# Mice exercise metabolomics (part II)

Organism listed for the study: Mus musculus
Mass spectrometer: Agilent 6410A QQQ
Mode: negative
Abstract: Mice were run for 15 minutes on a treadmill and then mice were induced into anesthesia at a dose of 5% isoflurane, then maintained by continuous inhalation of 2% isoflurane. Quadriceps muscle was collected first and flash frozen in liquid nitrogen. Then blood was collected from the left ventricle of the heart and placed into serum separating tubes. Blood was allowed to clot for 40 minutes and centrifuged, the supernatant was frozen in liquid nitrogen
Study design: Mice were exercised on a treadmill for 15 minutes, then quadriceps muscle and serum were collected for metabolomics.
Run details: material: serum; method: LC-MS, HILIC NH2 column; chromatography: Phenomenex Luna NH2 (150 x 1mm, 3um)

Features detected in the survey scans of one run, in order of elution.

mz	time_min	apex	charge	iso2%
260.924	23.08	1.4e3	-	-
325.023	23.08	1.1e3	-	-
982.997	23.10	1.9e3	-	-
143.112	23.10	1.1e3	-	-
257.823	23.10	1.1e3	-	-
157.128	23.13	1.6e3	-	-
380.911	23.13	1.1e3	-	-
276.935	23.15	1.8e3	-	-
366.892	23.15	1.4e3	-	-
395.873	23.15	1.2e3	-	-
248.976	23.15	1.1e3	-	-
59.017	23.15	1.0e3	-	-
194.943	23.15	9.8e2	-	-
489.281	23.15	8.7e2	-	-
249.044	23.16	1.7e3	-	-
194.910	23.16	1.3e3	-	-
197.810	23.18	1.5e3	-	-
299.823	23.18	1.3e3	-	-
339.039	23.18	9.6e2	-	-
283.271	23.20	1.5e3	-	-
475.847	23.20	9.2e2	-	-
289.913	23.21	9.7e2	-	-
318.893	23.25	8.9e2	-	-
195.035	23.25	7.3e2	-	-
119.036	23.26	2.0e3	-	-
197.812	23.26	1.8e3	-	-
259.923	23.26	1.8e3	-	-
272.891	23.26	1.5e3	-	-
173.085	23.26	7.8e2	-	-
313.913	23.30	1.6e3	-	-
261.059	23.30	1.4e3	-	-
285.053	23.30	9.3e2	-	-
578.821	23.30	9.0e2	1	-
115.080	23.30	8.6e2	-	-
194.937	23.30	7.8e2	-	-
219.850	23.31	1.1e3	-	-
325.023	23.31	9.3e2	-	-
138.942	23.31	7.4e2	-	-
176.049	23.33	1.6e3	-	-
331.924	23.35	1.3e3	-	-
263.062	23.35	8.5e2	-	-
256.241	23.35	8.1e2	-	-
440.876	23.36	2.1e3	1	49
958.973	23.38	1.6e3	-	-
274.884	23.38	1.1e3	-	-
283.273	23.40	1.6e3	-	-
285.106	23.40	1.5e3	-	-
299.827	23.40	1.3e3	-	-
208.078	23.40	1.2e3	-	-
534.813	23.41	1.3e3	-	-
503.281	23.41	1.2e3	-	-
155.955	23.45	1.5e3	-	-
193.059	23.45	1.2e3	-	-
325.028	23.45	1.1e3	-	-
289.915	23.45	8.9e2	-	-
199.813	23.45	7.8e2	-	-
198.963	23.46	1.3e3	-	-
578.825	23.46	9.2e2	-	-
230.920	23.48	1.2e3	-	-
195.813	23.50	1.2e3	-	-
253.023	23.50	1.0e3	-	-
311.916	23.51	1.9e3	-	-
59.017	23.55	1.0e3	-	-
352.859	23.55	8.1e2	-	-
705.994	23.55	8.0e2	-	-
476.844	23.55	7.6e2	-	-
259.927	23.56	2.2e3	-	-
283.267	23.56	1.7e3	-	-
370.873	23.56	1.1e3	-	-
143.116	23.56	7.7e2	-	-
208.079	23.58	1.1e3	-	-
260.927	23.60	1.4e3	-	-
442.874	23.60	1.3e3	-	-
398.867	23.60	1.3e3	-	-
211.939	23.60	8.3e2	-	-
285.056	23.60	8.3e2	-	-
186.979	23.61	1.3e3	-	-
325.024	23.61	1.0e3	-	-
274.888	23.61	9.9e2	-	-
230.924	23.63	9.5e2	-	-
219.852	23.63	9.4e2	-	-
517.854	23.63	8.4e2	-	-
116.967	23.65	1.0e3	-	-
290.906	23.65	9.6e2	-	-
173.080	23.65	8.3e2	-	-
155.952	23.66	1.8e3	-	-
160.845	23.66	1.3e3	-	-
257.824	23.66	1.2e3	-	-
214.919	23.70	2.0e3	-	-
534.810	23.70	1.3e3	1	-
193.061	23.70	1.2e3	-	-
339.035	23.70	8.2e2	-	-
162.845	23.71	1.1e3	-	-
293.896	23.71	1.0e3	-	-
233.050	23.71	1.0e3	-	-
440.875	23.73	2.1e3	-	-
439.883	23.73	1.1e3	-	-
294.900	23.73	7.7e2	-	-
209.938	23.75	2.0e3	-	-
441.872	23.75	8.0e2	-	-
